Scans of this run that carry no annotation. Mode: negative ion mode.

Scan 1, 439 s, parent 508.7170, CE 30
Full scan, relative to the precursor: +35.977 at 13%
"m/z","Relative intensity"
"202.0788","999"
"203.0862","584"
"201.0711","112"
"202.0554","66"
"408.7622","61"
"202.1022","55"
"464.7257","39"
"426.7696","30"
"213.1308","27"
"79.9934","24"

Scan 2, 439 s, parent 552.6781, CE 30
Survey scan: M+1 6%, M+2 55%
"m/z","Relative intensity"
"202.0788","999"
"203.0865","569"
"358.7987","258"
"201.0708","100"
"496.7097","94"
"220.8872","77"
"202.0553","61"
"202.1023","50"

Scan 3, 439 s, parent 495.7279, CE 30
"m/z","Relative intensity"
"202.0788","999"
"203.0863","451"
"220.8872","272"
"358.7990","251"
"201.0713","153"
"236.8611","63"
"202.0552","49"
"142.1118","31"
"122.8340","27"
"334.7897","27"

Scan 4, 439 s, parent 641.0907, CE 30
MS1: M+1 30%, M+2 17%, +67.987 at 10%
"m/z","Relative intensity"
"202.0788","999"
"203.0870","471"
"201.0705","104"
"94.9970","69"
"430.7783","28"
"343.8289","25"

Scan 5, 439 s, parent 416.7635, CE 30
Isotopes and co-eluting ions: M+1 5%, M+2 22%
"m/z","Relative intensity"
"202.0788","999"
"203.0865","488"
"220.8870","182"
"201.0715","125"
"222.8866","115"
"360.7985","78"
"278.9111","50"
"61.9675","28"
"188.9718","26"

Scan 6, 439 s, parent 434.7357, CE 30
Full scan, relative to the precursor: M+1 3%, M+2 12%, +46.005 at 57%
"m/z","Relative intensity"
"202.0788","999"
"203.0861","519"
"201.0704","142"
"238.8586","140"
"236.8617","68"
"202.0552","57"
"240.8567","55"
"202.1022","53"
"296.8864","39"
"334.0476","31"
"70.9406","30"
"172.1979","28"
"50.0368","28"

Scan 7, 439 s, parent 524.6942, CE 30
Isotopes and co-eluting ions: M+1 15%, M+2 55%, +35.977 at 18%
"m/z","Relative intensity"
"202.0788","999"
"203.0864","526"
"201.0717","166"
"442.7484","80"
"221.0117","28"
"413.2527","28"
"389.7218","27"

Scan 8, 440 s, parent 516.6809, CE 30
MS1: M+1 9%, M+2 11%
"m/z","Relative intensity"
"202.0788","999"
"203.0858","516"
"238.8591","431"
"236.8614","239"
"376.7719","217"
"201.0714","135"
"378.7655","115"
"434.7709","104"
"240.8580","101"
"374.7735","58"
"154.0627","39"
"256.8711","33"
"239.8599","30"
"302.0026","27"

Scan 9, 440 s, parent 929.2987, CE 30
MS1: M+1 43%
"m/z","Relative intensity"
"202.0788","999"
"203.0855","461"
"179.0560","149"
"201.0705","115"
"383.1198","104"
"869.2850","68"
"221.0667","66"
"707.2231","59"
"161.0463","59"
"545.1691","53"
"113.0245","44"
"119.0352","35"
"101.0243","32"
"344.3665","23"

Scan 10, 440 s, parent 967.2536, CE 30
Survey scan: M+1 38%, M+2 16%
"m/z","Relative intensity"
"202.0788","999"
"203.0860","544"
"201.0721","134"
"907.2385","62"
"745.1916","59"
"202.1016","57"
"421.0753","54"
"202.0553","48"
"908.2422","42"
"115.0435","30"
"583.1335","29"
"635.1171","27"

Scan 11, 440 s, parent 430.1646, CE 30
"m/z","Relative intensity"
"236.8609","999"
"374.7723","157"
"202.0788","118"
"203.0861","64"
"254.8715","45"
"165.0668","43"
"153.0670","32"
"292.1304","26"
"126.0557","23"
"392.7827","19"
"201.0710","18"
"119.0169","16"
"412.8233","15"
"310.1406","13"

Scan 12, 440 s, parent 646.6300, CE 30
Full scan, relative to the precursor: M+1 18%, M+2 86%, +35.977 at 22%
"m/z","Relative intensity"
"202.0788","999"
"203.0861","524"
"201.0714","126"
"564.6805","48"
"520.6965","41"
"546.6714","38"
"387.3860","28"
"229.9391","28"
"391.4792","28"
"230.8990","26"

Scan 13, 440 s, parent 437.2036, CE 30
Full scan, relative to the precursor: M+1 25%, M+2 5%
"m/z","Relative intensity"
"202.0788","999"
"203.0857","550"
"201.0710","158"
"330.3266","28"
"153.0006","27"

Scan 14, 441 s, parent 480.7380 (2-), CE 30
"m/z","Relative intensity"
"202.0788","999"
"342.8247","843"
"203.0865","565"
"204.9131","195"
"220.8884","176"
"158.9258","135"
"201.0712","131"
"358.8001","125"
"480.7396","88"
"268.1309","64"
"141.0668","55"
"420.2228","55"
"360.8362","51"
"454.7846","49"

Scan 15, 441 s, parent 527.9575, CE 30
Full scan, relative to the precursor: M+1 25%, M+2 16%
"m/z","Relative intensity"
"202.0788","999"
"203.0865","427"
"201.0717","115"
"202.0551","54"
"527.9575","46"
"509.9499","34"
"278.8715","33"
"153.9980","31"
"393.2643","28"

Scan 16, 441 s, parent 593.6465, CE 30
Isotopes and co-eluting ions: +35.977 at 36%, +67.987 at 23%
"m/z","Relative intensity"
"202.0788","999"
"203.0865","523"
"201.0710","140"
"455.9917","27"

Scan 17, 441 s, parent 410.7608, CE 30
"m/z","Relative intensity"
"202.0788","999"
"203.0864","580"
"201.0714","187"
"328.8037","169"
"270.8470","36"
"272.8477","33"
"327.7826","31"
"85.9933","29"
"330.3125","28"
"252.2129","28"

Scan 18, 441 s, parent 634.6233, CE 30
"m/z","Relative intensity"
"202.0788","999"
"358.7992","475"
"203.0867","440"
"496.7115","356"
"201.0725","145"
"376.8123","52"
"220.8893","47"
"374.7733","38"
"501.1316","31"
"441.8264","31"
"501.4880","27"
"336.2942","25"
"331.1292","25"

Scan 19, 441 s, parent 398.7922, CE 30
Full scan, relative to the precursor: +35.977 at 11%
"m/z","Relative intensity"
"202.0788","999"
"203.0861","579"
"61.9884","191"
"201.0712","142"
"342.8236","115"
"204.9129","77"
"220.8873","34"
"128.8404","28"
"82.0576","28"
"212.0950","27"

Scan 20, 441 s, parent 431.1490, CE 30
"m/z","Relative intensity"
"202.0788","999"
"236.8610","810"
"203.0862","511"
"201.0710","119"
"374.7738","92"
"202.1020","60"
"202.0551","59"
"165.0672","46"
"255.8034","38"
"412.8212","34"
"254.8718","34"
"292.1312","34"
"362.9737","31"
"64.0850","29"

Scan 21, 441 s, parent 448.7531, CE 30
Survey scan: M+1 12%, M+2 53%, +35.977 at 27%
"m/z","Relative intensity"
"202.0788","999"
"203.0859","500"
"201.0721","133"
"202.0551","56"
"392.7869","31"

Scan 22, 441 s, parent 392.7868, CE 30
"m/z","Relative intensity"
"202.0788","999"
"203.0866","523"
"310.8411","374"
"278.8724","239"
"254.8744","195"
"366.8073","149"
"201.0723","135"
"235.0494","126"
"272.8840","74"
"354.8200","74"
"220.8879","73"
"336.8109","71"
"392.7873","58"
"78.9593","56"

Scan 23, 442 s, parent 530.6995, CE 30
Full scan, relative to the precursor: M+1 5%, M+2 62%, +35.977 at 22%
"m/z","Relative intensity"
"202.0788","999"
"203.0861","485"
"201.0706","114"
"202.1021","54"
"448.7511","29"
"427.2643","28"
"249.2428","27"
"74.9312","25"

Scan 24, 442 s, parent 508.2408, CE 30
"m/z","Relative intensity"
"202.0788","999"
"203.0869","481"
"201.0712","122"
"408.7613","52"
"209.2601","35"
"488.4079","27"
"61.9893","25"

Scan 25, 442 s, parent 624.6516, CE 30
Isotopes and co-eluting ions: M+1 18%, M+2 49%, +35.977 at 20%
"m/z","Relative intensity"
"202.0788","999"
"203.0862","493"
"201.0715","132"
"371.2650","29"
"156.8456","27"
"105.0692","25"

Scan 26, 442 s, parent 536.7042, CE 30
"m/z","Relative intensity"
"202.0788","999"
"203.0863","599"
"201.0715","159"
"342.8251","64"

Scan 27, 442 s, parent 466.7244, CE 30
"m/z","Relative intensity"
"202.0788","999"
"203.0865","547"
"201.0716","177"
"236.8606","59"
"202.0552","58"
"58.0608","26"

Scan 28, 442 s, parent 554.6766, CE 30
"m/z","Relative intensity"
"202.0788","999"
"203.0859","466"
"360.7970","222"
"358.8009","159"
"201.0718","127"
"220.8875","77"
"278.9111","67"
"498.7094","62"
"202.0551","51"
"416.8221","43"
"434.7701","43"

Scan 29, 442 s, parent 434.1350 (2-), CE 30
"m/z","Relative intensity"
"202.0788","999"
"203.0865","500"
"201.0708","146"
"238.8593","54"
"103.7872","32"
"723.2037","30"
"391.4133","28"
"223.1933","26"
"360.3557","25"
"338.6857","25"

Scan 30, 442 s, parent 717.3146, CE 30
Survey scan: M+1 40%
"m/z","Relative intensity"
"202.0788","999"
"203.0862","485"
"201.0723","135"
"202.1017","57"
"88.0682","28"
"129.1172","27"
"141.8630","27"
"86.9170","25"

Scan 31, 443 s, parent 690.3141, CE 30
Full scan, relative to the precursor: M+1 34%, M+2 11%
"m/z","Relative intensity"
"202.0788","999"
"203.0863","433"
"201.0711","146"
"265.0612","24"

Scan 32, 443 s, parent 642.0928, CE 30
"m/z","Relative intensity"
"202.0788","999"
"203.0864","484"
"201.0715","144"
"94.9971","43"
"173.0241","35"
"380.1930","30"
"222.7871","29"
"203.0506","29"
"395.0750","25"
"399.8344","25"
"136.9369","25"

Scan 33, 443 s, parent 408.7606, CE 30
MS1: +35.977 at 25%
"m/z","Relative intensity"
"202.0788","999"
"270.8484","633"
"326.8153","511"
"203.0863","422"
"236.8609","387"
"288.8588","259"
"201.0711","156"
"382.7817","151"
"408.7622","107"
"119.0174","85"
"221.0310","54"
"344.8256","48"
"314.8382","39"
"187.0629","37"

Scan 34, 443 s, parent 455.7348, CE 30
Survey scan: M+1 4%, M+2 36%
"m/z","Relative intensity"
"202.0788","999"
"203.0863","501"
"201.0713","154"
"166.9579","21"
"151.8400","19"
"208.0707","19"

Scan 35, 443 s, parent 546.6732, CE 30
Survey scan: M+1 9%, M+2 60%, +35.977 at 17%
"m/z","Relative intensity"
"202.0788","999"
"203.0861","483"
"201.0730","115"
"464.7283","49"
"520.6965","27"
"343.1740","18"
"63.0749","18"
"433.1044","18"

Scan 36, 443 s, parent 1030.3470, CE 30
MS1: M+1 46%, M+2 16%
"m/z","Relative intensity"
"202.0788","999"
"203.0861","609"
"201.0719","162"
"547.5845","23"
"549.8226","22"
"276.8286","21"
"254.8457","19"
"529.9651","19"

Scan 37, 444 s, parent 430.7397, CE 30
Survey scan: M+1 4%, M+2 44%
"m/z","Relative intensity"
"236.8611","999"
"202.0788","237"
"374.7725","184"
"203.0858","111"
"165.0670","60"
"153.0670","51"
"254.8715","46"
"292.1298","41"
"126.0564","35"
"119.0171","34"
"201.0715","29"
"310.1404","26"
"412.8223","23"
"249.1237","22"

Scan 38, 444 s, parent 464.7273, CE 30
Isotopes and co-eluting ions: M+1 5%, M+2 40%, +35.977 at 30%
"m/z","Relative intensity"
"202.0788","999"
"203.0860","488"
"201.0714","165"
"408.7597","41"
"236.8619","26"
"426.7649","25"
"82.0978","22"
"202.9784","20"
"170.1038","19"
"341.0002","19"
"122.1276","19"

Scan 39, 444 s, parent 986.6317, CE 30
"m/z","Relative intensity"
"202.0788","999"
"203.0867","922"
"201.0719","198"
"417.7162","48"

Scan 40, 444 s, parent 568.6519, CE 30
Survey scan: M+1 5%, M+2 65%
"m/z","Relative intensity"
"202.0788","999"
"203.0866","511"
"201.0709","118"
"374.7720","115"
"236.8607","40"
"121.1395","20"
"400.4865","18"
"317.0597","17"

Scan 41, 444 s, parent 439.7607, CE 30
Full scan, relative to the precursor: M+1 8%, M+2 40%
"m/z","Relative intensity"
"202.0788","999"
"203.0867","457"
"201.0725","128"
"105.1873","21"
"55.6761","21"
"78.5915","20"
"279.5348","20"
"58.5917","19"
"144.6606","19"
"223.3704","19"
"199.4319","17"

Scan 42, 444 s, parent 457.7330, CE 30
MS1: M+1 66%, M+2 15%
"m/z","Relative intensity"
"202.0788","999"
"203.0864","565"
"201.0720","133"
"236.8615","27"
"234.1697","19"
"397.1095","19"
"202.0586","16"

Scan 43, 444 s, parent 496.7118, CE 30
"m/z","Relative intensity"
"220.8873","999"
"358.7990","768"
"202.0788","692"
"203.0862","402"
"236.8610","198"
"61.9883","107"
"201.0726","88"
"376.8095","64"
"374.7719","23"
"238.8984","18"
"496.7062","17"
"202.9790","15"
"77.9500","15"
"62.0251","15"

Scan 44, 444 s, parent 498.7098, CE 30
"m/z","Relative intensity"
"202.0788","999"
"203.0861","472"
"201.0721","119"
"220.8873","87"
"360.7956","41"
"222.8846","32"
"358.8001","23"
"360.0102","21"
"203.0273","21"
"56.8917","20"
"340.8412","18"
"420.8795","18"

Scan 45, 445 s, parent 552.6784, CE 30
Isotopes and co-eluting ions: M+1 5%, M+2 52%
"m/z","Relative intensity"
"202.0788","999"
"203.0862","514"
"201.0716","128"
"358.7995","118"
"192.8418","21"

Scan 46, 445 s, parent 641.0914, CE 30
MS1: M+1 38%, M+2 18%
"m/z","Relative intensity"
"202.0788","999"
"203.0861","506"
"201.0716","126"
"94.9969","31"
"375.0785","22"
"264.8097","21"
"346.6790","20"

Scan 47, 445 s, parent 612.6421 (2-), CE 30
"m/z","Relative intensity"
"202.0788","999"
"203.0860","521"
"512.6865","125"
"201.0715","93"
"374.7732","51"
"254.3509","25"
"190.8701","24"
"1164.6177","22"
"158.2943","20"
"128.4443","20"
"202.0578","20"

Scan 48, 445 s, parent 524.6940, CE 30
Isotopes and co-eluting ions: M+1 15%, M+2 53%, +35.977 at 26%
"m/z","Relative intensity"
"202.0788","999"
"203.0863","463"
"201.0723","130"
"442.7477","55"
"284.2094","17"

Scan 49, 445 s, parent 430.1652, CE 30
"m/z","Relative intensity"
"236.8611","999"
"202.0788","202"
"374.7729","174"
"203.0860","98"
"165.0669","46"
"254.8716","40"
"292.1302","36"
"153.0670","35"
"201.0714","33"
"126.0562","30"
"119.0172","19"
"392.7826","17"
"310.1417","16"
"412.8228","13"

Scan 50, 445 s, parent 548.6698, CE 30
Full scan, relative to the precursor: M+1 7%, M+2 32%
"m/z","Relative intensity"
"202.0788","999"
"203.0864","506"
"201.0714","189"
"466.7232","97"
"115.9824","33"
"317.1188","33"
"72.0322","32"

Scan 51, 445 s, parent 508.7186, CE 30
"m/z","Relative intensity"
"202.0788","999"
"203.0863","513"
"201.0708","133"
"408.7635","61"
"464.7359","35"

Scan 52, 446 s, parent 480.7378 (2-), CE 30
"m/z","Relative intensity"
"342.8248","999"
"202.0788","604"
"203.0861","263"
"204.9133","254"
"220.8874","208"
"358.7986","161"
"480.7374","110"
"360.8374","91"
"201.0716","75"
"158.9262","46"
"420.2281","42"
"454.7863","39"
"202.1020","36"
"342.7713","36"

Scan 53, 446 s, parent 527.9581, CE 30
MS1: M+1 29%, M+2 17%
"m/z","Relative intensity"
"202.0788","999"
"203.0864","552"
"201.0721","152"
"202.0552","52"
"527.9561","44"
"509.9471","44"

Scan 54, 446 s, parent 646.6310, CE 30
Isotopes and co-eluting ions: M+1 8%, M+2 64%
"m/z","Relative intensity"
"202.0788","999"
"203.0860","518"
"201.0714","124"
"564.6860","72"
"202.1022","54"
"546.6780","35"
"449.1549","34"
"352.3326","29"
"123.1517","28"
"202.0565","24"

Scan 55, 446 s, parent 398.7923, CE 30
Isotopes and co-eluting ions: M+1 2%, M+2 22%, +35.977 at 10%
"m/z","Relative intensity"
"342.8251","999"
"204.9133","974"
"202.0788","939"
"220.8873","496"
"203.0861","422"
"61.9883","345"
"360.8363","126"
"201.0711","117"
"122.9604","58"
"202.1021","51"
"222.9241","51"
"204.8885","29"
"344.3217","25"
"237.0363","23"

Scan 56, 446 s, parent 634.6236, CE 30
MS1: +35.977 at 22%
"m/z","Relative intensity"
"202.0788","999"
"203.0858","472"
"358.7993","140"
"201.0708","115"
"496.7110","76"
"295.1010","34"
"225.8542","33"
"77.9671","30"
"151.1324","29"
"558.1251","28"

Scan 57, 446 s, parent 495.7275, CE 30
"m/z","Relative intensity"
"202.0788","999"
"203.0866","425"
"220.8870","220"
"358.7994","213"
"201.0716","136"
"236.8621","46"
"188.2325","28"
"178.2077","26"
"122.0972","26"
"418.8181","26"

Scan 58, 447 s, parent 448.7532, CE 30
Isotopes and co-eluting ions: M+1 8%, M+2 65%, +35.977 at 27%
"m/z","Relative intensity"
"202.0788","999"
"392.7859","626"
"203.0866","503"
"236.8605","302"
"201.0710","166"
"422.7758","143"
"366.8071","91"
"220.8873","70"
"249.1252","67"
"267.1348","58"
"326.8542","51"
"254.8749","50"
"448.7483","48"
"328.8085","45"

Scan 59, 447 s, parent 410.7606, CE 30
"m/z","Relative intensity"
"202.0788","999"
"203.0859","507"
"328.8062","217"
"201.0710","109"
"272.8457","44"
"160.9900","30"
"255.8043","30"
"144.9238","29"
"145.0526","29"

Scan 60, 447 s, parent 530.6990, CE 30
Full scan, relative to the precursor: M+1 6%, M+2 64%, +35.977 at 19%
"m/z","Relative intensity"
"202.0788","999"
"203.0860","552"
"201.0709","100"
"448.7523","65"
"504.7190","37"
"402.4656","26"

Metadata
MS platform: Thermo Orbitrap Exploris 120
Run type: pooled QC
Run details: material: Tumor cells; chromatography: HILIC; ACQUITY UPLC BEH Amide (150 x 2.1 mm, 1.7 μm)
Dataset: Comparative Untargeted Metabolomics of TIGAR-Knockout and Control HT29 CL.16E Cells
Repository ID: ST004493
